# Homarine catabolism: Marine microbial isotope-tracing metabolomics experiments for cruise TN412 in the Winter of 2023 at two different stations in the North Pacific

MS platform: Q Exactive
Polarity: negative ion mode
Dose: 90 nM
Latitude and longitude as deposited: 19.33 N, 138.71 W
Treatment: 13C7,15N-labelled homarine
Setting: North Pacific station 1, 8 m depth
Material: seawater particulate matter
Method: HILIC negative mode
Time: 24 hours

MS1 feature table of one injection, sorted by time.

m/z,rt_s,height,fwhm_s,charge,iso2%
311.169,92,4.6e4,63,-,-
227.038,92,3.0e4,6,-,-
141.000,93,1.6e5,21,-,-
212.132,93,6.4e4,16,-,-
283.638,93,6.3e4,567,-,-
211.278,93,5.1e4,37,-,-
239.113,93,3.7e4,74,-,-
91.029,94,8.8e4,4,-,-
329.128,94,7.9e4,7,-,-
61.027,94,7.5e4,17,-,-
185.154,94,6.9e4,8,-,-
61.017,95,1.1e5,8,-,-
336.328,95,9.1e4,84,-,-
100.003,95,3.4e4,16,-,-
61.004,96,6.5e4,12,-,-
187.134,96,4.8e4,10,-,-
118.992,96,1.9e5,5,-,-
165.040,96,7.6e4,13,-,-
61.009,96,4.6e4,21,-,-
148.112,97,4.9e4,87,-,-
227.036,98,3.3e4,6,-,-
449.203,99,1.0e5,12,-,-
225.113,99,8.7e4,7,-,-
288.998,100,6.5e4,8,-,-
89.042,100,4.3e4,12,-,-
212.132,101,5.1e4,62,-,-
173.118,102,1.3e5,7,-,-
196.170,102,5.7e4,13,-,-
274.049,102,5.3e4,18,-,-
199.043,104,1.5e5,6,-,-
199.097,104,8.3e4,7,-,-
225.007,104,5.2e4,6,-,-
119.049,104,4.4e4,7,-,-
153.091,104,3.1e4,6,-,-
313.145,105,6.4e4,13,-,-
214.082,106,1.1e5,6,-,-
257.155,106,4.1e4,7,-,-
221.082,106,3.9e4,4,-,-
271.086,107,5.8e4,7,-,-
220.887,107,3.0e4,29,-,-
173.023,108,7.2e4,5,-,-
61.027,108,5.7e4,21,-,-
101.023,108,3.8e4,33,-,-
432.817,108,2.1e4,8,-,-
132.056,109,7.4e4,9,-,-
82.040,109,3.1e4,15,-,-
160.084,110,5.4e4,8,-,-
272.019,110,3.6e4,8,-,-
183.102,110,3.3e4,8,-,-
325.185,110,2.8e4,12,-,-
179.034,110,9.3e4,7,-,-
216.965,111,8.8e4,6,-,-
214.969,112,2.1e5,8,-,-
178.934,112,3.2e4,13,-,-
169.086,112,2.1e4,10,-,-
197.081,114,7.6e4,8,-,-
165.019,114,5.9e4,8,-,-
163.076,114,3.3e4,6,-,-
90.970,114,2.9e4,16,-,-
100.039,114,2.5e4,15,-,-
159.007,115,5.8e4,8,-,-
300.980,115,5.5e4,14,-,-
185.118,115,4.8e4,17,-,-
151.039,116,5.0e4,18,-,-
112.985,116,3.8e4,29,-,-
394.844,117,1.5e5,6,-,-
180.840,117,1.3e5,10,-,-
178.840,117,9.8e4,11,-,-
320.717,117,8.4e4,8,-,-
61.004,117,8.3e4,10,-,-
135.044,117,5.2e4,14,-,-
309.752,117,5.0e4,6,-,-
329.125,117,5.0e4,10,-,-
560.876,117,4.3e4,7,-,-
295.819,117,3.5e4,5,-,-
207.884,117,3.3e4,5,-,-
227.028,117,3.0e4,8,-,-
171.874,117,2.9e4,8,-,-
311.751,118,1.1e5,7,-,-
313.750,118,8.7e4,7,-,-
302.785,118,8.0e4,5,-,-
169.877,118,7.6e4,7,-,-
293.820,118,6.3e4,4,-,-
436.796,118,4.3e4,10,-,-
324.713,118,2.9e4,7,-,-
167.877,119,9.1e4,8,-,-
322.715,119,6.9e4,6,-,-
312.012,119,3.7e4,8,-,-
211.278,119,3.4e4,15,-,-
249.046,119,3.2e4,11,-,-
129.091,120,1.8e5,7,-,-
122.967,120,1.6e5,76,-,-
185.027,121,2.3e5,8,-,-
178.843,121,1.8e5,10,-,-
61.005,121,6.4e4,5,-,-
334.897,121,4.5e4,40,-,-
212.876,121,3.6e4,7,-,-
183.102,122,5.6e4,7,-,-
145.086,123,1.1e5,6,-,-
213.964,123,8.5e4,5,-,-
61.027,123,7.1e4,20,-,-
61.010,123,5.7e4,12,-,-
146.024,123,5.1e4,26,-,-
148.025,123,2.8e4,14,-,-
112.985,124,1.0e5,6,-,-
183.012,124,6.6e4,5,-,-
514.326,124,5.2e4,16,-,-
222.970,125,3.8e4,26,-,-
109.040,126,2.3e5,6,-,-
61.002,126,2.1e5,9,-,-
91.029,126,2.1e5,6,-,-
107.035,126,2.0e5,6,-,-
132.056,126,1.4e5,4,-,-
145.051,126,8.6e4,5,-,-
123.055,126,5.9e4,10,-,-
157.051,126,3.6e4,10,-,-
206.163,126,3.1e4,22,-,-
118.926,126,2.8e4,8,-,-
61.004,127,7.1e4,43,-,-
61.009,127,5.2e4,20,-,-
90.970,127,3.3e4,9,-,-
123.682,127,2.0e4,7,-,-
171.102,128,1.8e5,19,-,-
193.108,128,1.1e5,6,-,-
227.092,128,8.7e4,9,-,-
105.055,128,7.8e4,6,-,-
338.246,128,5.0e4,13,-,-
179.034,128,4.5e4,9,-,-
283.630,128,3.8e4,48,-,-
401.241,128,6.5e4,10,-,-
325.185,128,2.9e4,15,-,-
224.985,129,1.7e5,7,-,-
61.027,129,7.0e4,23,-,-
212.017,129,4.8e4,87,-,-
248.901,129,3.5e4,5,-,-
85.998,130,1.3e5,31,-,-
239.113,130,3.0e4,27,-,-
101.982,131,1.9e5,24,-,-
199.007,131,1.6e5,6,-,-
154.087,131,9.6e4,12,-,-
138.019,131,9.4e4,7,-,-
300.182,131,9.0e4,8,-,-
283.119,131,5.4e4,11,-,-
160.949,131,4.1e4,25,-,-
137.024,132,1.2e5,5,-,-
179.038,132,8.6e4,6,-,-
228.161,132,5.9e4,7,-,-
187.134,132,4.5e4,6,-,-
93.000,133,8.1e4,5,-,-
180.033,133,7.7e4,8,-,-
78.918,133,3.2e4,14,-,-
92.020,134,1.2e5,6,-,-
129.055,134,8.8e4,6,-,-
238.128,134,5.8e4,26,-,-
225.161,135,2.1e5,9,-,-
61.998,135,1.2e5,318,-,-
375.130,135,8.4e4,8,-,-
183.102,135,5.6e4,7,-,-
221.155,135,2.9e4,10,-,-
107.049,135,2.6e4,9,-,-
305.125,136,1.1e5,6,-,-
163.039,136,5.3e4,4,-,-
199.097,136,3.7e4,8,-,-
201.076,136,3.3e4,8,-,-
157.086,137,1.8e5,6,-,-
213.044,137,1.2e5,5,-,-
61.036,137,7.9e4,36,-,-
241.072,137,7.1e4,5,-,-
379.116,137,6.3e4,5,-,-
187.061,137,4.2e4,6,-,-
72.008,137,3.3e4,14,-,-
349.203,137,3.2e4,8,-,-
245.103,138,1.6e5,4,-,-
173.118,138,8.1e4,4,-,-
143.071,138,6.6e4,6,-,-
185.081,138,5.9e4,7,-,-
261.135,139,1.1e5,4,-,-
141.001,139,9.4e4,110,-,-
199.061,139,6.7e4,5,-,-
122.071,139,4.9e4,5,-,-
151.039,139,4.5e4,37,-,-
61.010,139,4.4e4,19,-,-
126.904,139,2.3e4,6,-,-
98.955,140,7.7e4,7,-,-
135.970,140,6.4e4,11,-,-
248.901,140,2.4e4,6,-,-
88.987,141,2.0e5,23,-,-
103.003,141,3.2e4,23,-,-
96.976,141,2.6e4,6,-,-
215.092,142,2.8e4,9,-,-
94.992,142,5.0e4,27,-,-
207.102,142,3.6e4,7,-,-
250.036,142,3.1e4,15,-,-
233.103,144,7.2e4,10,-,-
99.925,144,4.4e4,27,-,-
139.006,145,8.6e4,9,-,-
61.017,145,5.9e4,22,-,-
79.956,145,4.7e4,35,-,-
91.029,146,2.2e5,4,-,-
82.040,146,1.7e5,4,-,-
